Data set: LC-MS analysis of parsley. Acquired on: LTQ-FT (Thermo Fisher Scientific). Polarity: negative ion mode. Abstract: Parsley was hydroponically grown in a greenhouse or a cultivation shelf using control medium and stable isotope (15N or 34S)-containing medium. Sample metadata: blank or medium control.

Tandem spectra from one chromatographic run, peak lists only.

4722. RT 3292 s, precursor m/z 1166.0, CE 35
1105.4 43
1006.1 100

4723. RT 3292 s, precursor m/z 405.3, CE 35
387.2 17
361.6 5
359.2 100
341.3 25

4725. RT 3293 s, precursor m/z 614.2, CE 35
596.1 69
595.0 100
587.1 28
578.4 64
570.1 85
568.0 37
559.9 55
555.6 30
529.1 30
525.5 60
402.7 59
398.3 65
388.2 85
221.1 20

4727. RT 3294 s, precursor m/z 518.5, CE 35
518.4 53
502.8 29
501.1 78
488.6 28
482.2 84
480.3 44
475.2 61
473.9 31
472.0 98
455.6 22
446.2 100
430.4 39
412.2 21
339.4 23

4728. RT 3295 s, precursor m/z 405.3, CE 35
386.9 25
370.2 10
359.2 100
341.4 20

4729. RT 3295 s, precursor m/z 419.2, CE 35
410.2 9
408.6 7
401.2 37
396.7 19
391.2 10
384.0 6
375.3 15
373.1 100
355.4 62
311.3 14
305.2 15
287.1 8
255.0 7
164.8 5

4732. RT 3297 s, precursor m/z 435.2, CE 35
417.7 9
416.9 29
400.2 12
399.1 21
395.6 10
389.1 100
371.0 36
366.8 10
355.3 7
353.3 9
349.6 10
319.1 14
289.0 17
259.5 8

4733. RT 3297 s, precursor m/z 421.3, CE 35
403.6 32
402.9 30
392.5 6
386.4 8
385.3 17
381.2 6
375.2 100
368.5 6
357.5 40
348.3 9
341.3 9
267.9 6
255.2 6
170.5 9

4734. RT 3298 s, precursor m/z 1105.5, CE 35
1103.8 15
1091.5 5
1086.0 100
1066.3 6
871.8 18
766.7 34

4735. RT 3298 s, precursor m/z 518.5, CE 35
509.8 13
508.9 30
501.1 63
500.0 68
482.3 100
480.1 10
473.8 51
472.3 14
456.1 11
446.3 22
417.2 12
389.0 13
271.4 10
185.7 12

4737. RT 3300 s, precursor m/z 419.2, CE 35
401.3 29
400.5 10
396.1 6
384.1 6
381.0 17
375.4 8
373.1 100
359.1 8
355.3 40
351.2 9
318.8 7
314.1 10
273.1 6
215.3 6

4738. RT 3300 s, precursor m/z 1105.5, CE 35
1095.3 67
1088.2 27
1086.0 78
1066.2 71
1052.5 100
975.2 57

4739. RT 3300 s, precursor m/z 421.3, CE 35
417.5 6
403.2 23
386.2 21
385.1 5
377.1 11
375.4 45
374.8 6
373.1 7
357.3 100
339.3 8
333.8 9
325.5 14
281.4 12
271.2 5

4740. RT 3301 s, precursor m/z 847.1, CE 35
828.5 94
827.4 12
824.1 34
805.4 10
801.8 67
800.8 9
790.6 41
780.0 20
779.1 22
776.1 11
765.2 100
757.0 29
725.3 22
635.4 32

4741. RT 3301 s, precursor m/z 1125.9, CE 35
1090.1 46
970.8 100

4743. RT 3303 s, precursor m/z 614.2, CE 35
597.1 9
596.3 100
587.0 25
586.3 66
577.8 77
570.4 23
569.1 6
558.5 22
545.9 21
540.3 16
529.9 18
441.4 16
407.5 23
264.6 12

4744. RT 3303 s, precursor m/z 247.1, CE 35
229.2 100

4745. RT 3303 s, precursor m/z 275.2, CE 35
257.2 100
231.0 5

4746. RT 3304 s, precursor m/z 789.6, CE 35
789.5 31
771.1 37
747.0 42
745.5 33
743.1 100
741.6 21
734.8 35
725.3 14
724.6 15
704.8 16
462.4 22

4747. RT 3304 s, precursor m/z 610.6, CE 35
610.9 52
593.0 73
592.1 74
574.9 17
565.9 40
564.7 41
563.9 100
548.5 17
534.2 95
521.0 16
517.9 42
514.2 31
496.3 36
261.9 22

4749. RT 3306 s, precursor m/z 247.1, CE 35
229.1 100

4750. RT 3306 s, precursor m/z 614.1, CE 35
613.8 96
608.7 62
607.8 34
605.5 81
595.8 96
595.0 42
578.2 25
570.1 100
559.8 42
553.4 46
529.8 41
512.1 72
499.9 49
463.0 35

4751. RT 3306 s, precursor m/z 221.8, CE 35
222.0 5
203.9 100
203.3 27
179.2 6
178.0 11

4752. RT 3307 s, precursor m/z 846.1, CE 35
829.1 26
828.1 93
822.8 68
799.3 96
788.1 26
778.1 79
740.0 16
684.8 80
532.7 100

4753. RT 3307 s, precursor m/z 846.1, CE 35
833.7 9
829.5 80
828.8 43
827.9 28
824.2 100
815.4 42
805.8 19
792.8 44
773.7 53
715.0 26
604.7 25
449.8 26

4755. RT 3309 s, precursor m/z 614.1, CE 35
611.9 13
607.0 18
597.2 8
596.0 100
581.9 19
577.8 24
569.4 13
567.7 66
547.0 14
535.1 29
529.5 44
526.8 20
517.9 22
459.7 21

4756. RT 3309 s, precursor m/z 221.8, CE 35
221.9 13
205.2 10
203.9 100
203.3 5
177.3 4
108.9 5

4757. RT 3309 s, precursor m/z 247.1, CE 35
229.2 100

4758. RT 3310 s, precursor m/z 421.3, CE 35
412.5 22
403.5 13
402.8 28
386.3 19
385.3 31
377.3 35
375.2 100
357.4 63
342.6 11
339.3 32
337.4 16
335.0 13
331.4 12
143.7 15

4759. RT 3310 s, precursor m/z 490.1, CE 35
482.9 14
473.8 15
456.2 100
455.5 29
454.3 51
446.3 15
445.5 42
407.0 10
